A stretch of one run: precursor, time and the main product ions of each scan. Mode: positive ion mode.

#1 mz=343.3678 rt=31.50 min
81.0500 19
95.0897 26
96.0925 9
99.1252 18
109.1358 13
110.0923 19
112.1094 10
123.0371 15
124.0783 12
203.1715 12
205.2438 9
211.1573 8
217.1466 10
240.3050 57
243.1422 11
245.2427 9
251.1768 8
267.3281 25
268.2891 18
269.3086 36
282.9443 14
283.7528 11
285.2004 21
287.2601 100
297.3183 9
301.1793 10
315.3918 15
325.2539 68

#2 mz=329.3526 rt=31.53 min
98.9840 100
123.0416 7
179.9226 6
187.0073 6
202.9492 6
203.1447 8
209.0967 12
216.7538 6
226.8858 10
264.7948 5
268.2655 11
309.0405 6
329.3574 16

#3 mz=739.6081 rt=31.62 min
255.2110 16
399.4130 35
457.3847 29
517.5482 20
569.5151 19
586.5729 13
592.3244 48
593.2521 18
600.7350 15
609.6338 39
617.4990 18
641.6939 29
654.4423 51
655.1369 24
657.3574 26
658.0471 14
665.8182 50
673.7575 27
678.6713 14
679.5846 48
681.4590 40
684.4777 13
695.0411 13
696.5168 57
703.3799 32
704.7502 15
721.4843 100
728.7682 22

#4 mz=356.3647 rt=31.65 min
98.9547 7
103.0501 6
108.0056 7
111.0752 7
144.9276 14
147.1534 7
151.0886 7
184.8250 7
213.1446 8
282.3173 19
295.2994 17
296.3304 16
306.3273 11
310.3113 12
324.0187 8
338.3424 100

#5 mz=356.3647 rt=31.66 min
100.0134 14
124.1140 16
125.1423 30
159.1610 19
173.0866 9
201.1311 11
202.2287 28
210.2145 11
216.1681 21
227.1604 12
251.1844 12
254.3042 61
268.1003 60
269.3351 15
272.3351 69
274.9710 11
279.0874 19
292.2388 13
294.3257 16
296.3687 100
297.8849 50
311.3293 22
312.3681 29
314.3459 22
315.0212 24
322.4015 13
339.3129 96
347.7773 24

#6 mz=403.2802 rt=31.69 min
137.0185 24
329.2423 100
403.2794 13

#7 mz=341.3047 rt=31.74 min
81.0693 18
83.0939 11
85.0931 8
95.0645 30
97.0671 28
109.0356 23
111.0526 17
123.0670 20
125.0501 7
137.0542 15
151.0657 7
165.1215 5
249.2690 14
267.2459 47
285.3000 100

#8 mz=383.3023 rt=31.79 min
93.0066 1
121.8673 1
128.8605 1
174.0777 2
228.2299 2
243.2326 1
291.0232 1
323.2275 2
327.0777 3
349.8428 1
354.3796 3
355.3755 10
367.8247 1
383.3009 100

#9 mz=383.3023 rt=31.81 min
95.9849 5
110.9945 3
139.0211 3
153.0136 4
157.1394 4
165.1693 6
169.1466 5
217.2526 4
228.2769 7
257.2603 5
267.3341 7
271.1487 7
285.2412 6
296.1349 7
299.2131 6
305.2246 4
309.2112 5
316.3921 4
317.3790 6
323.2783 33
331.2821 3
339.0690 5
341.2903 7
347.3635 7
353.0322 4
355.4115 45
365.2613 100
366.3698 19

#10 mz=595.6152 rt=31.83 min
210.2119 6
298.2913 100
437.4614 17
453.3168 4
488.1487 3
507.4153 7
509.4084 4
510.3659 4
522.3674 3
535.3141 8
536.4896 3
537.5829 10
552.1382 9
563.5690 4
577.5479 18
578.5185 8
586.3889 5

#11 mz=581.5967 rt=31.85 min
284.2648 20
298.2551 100
316.2780 5
321.2214 5
420.2375 5
458.4388 5
461.3341 8
468.3656 10
496.2309 7
497.0972 9
507.3990 12
508.3525 6
509.3346 7
519.6269 11
521.3241 18
522.4361 6
523.4543 13
524.3709 7
525.2922 10
535.4340 9
536.5148 6
539.7823 6
545.5062 7
549.5930 7
551.0214 12
563.3970 32
564.2372 16
573.6707 5

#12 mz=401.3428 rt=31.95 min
175.1179 6
177.1380 3
189.0194 4
201.1541 3
219.1961 4
229.1964 3
239.1518 5
247.2208 3
253.2273 6
255.2193 3
257.2531 5
271.2515 4
275.2912 6
312.3895 6
341.3777 4
355.4367 4
365.3640 48
383.3202 100
384.3216 11

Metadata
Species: Homo sapiens
MS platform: LTQ Orbitrap Velos
Time: 0 h
Treatment: mock infection (no virus)
Material: primary lung fibroblasts
Method: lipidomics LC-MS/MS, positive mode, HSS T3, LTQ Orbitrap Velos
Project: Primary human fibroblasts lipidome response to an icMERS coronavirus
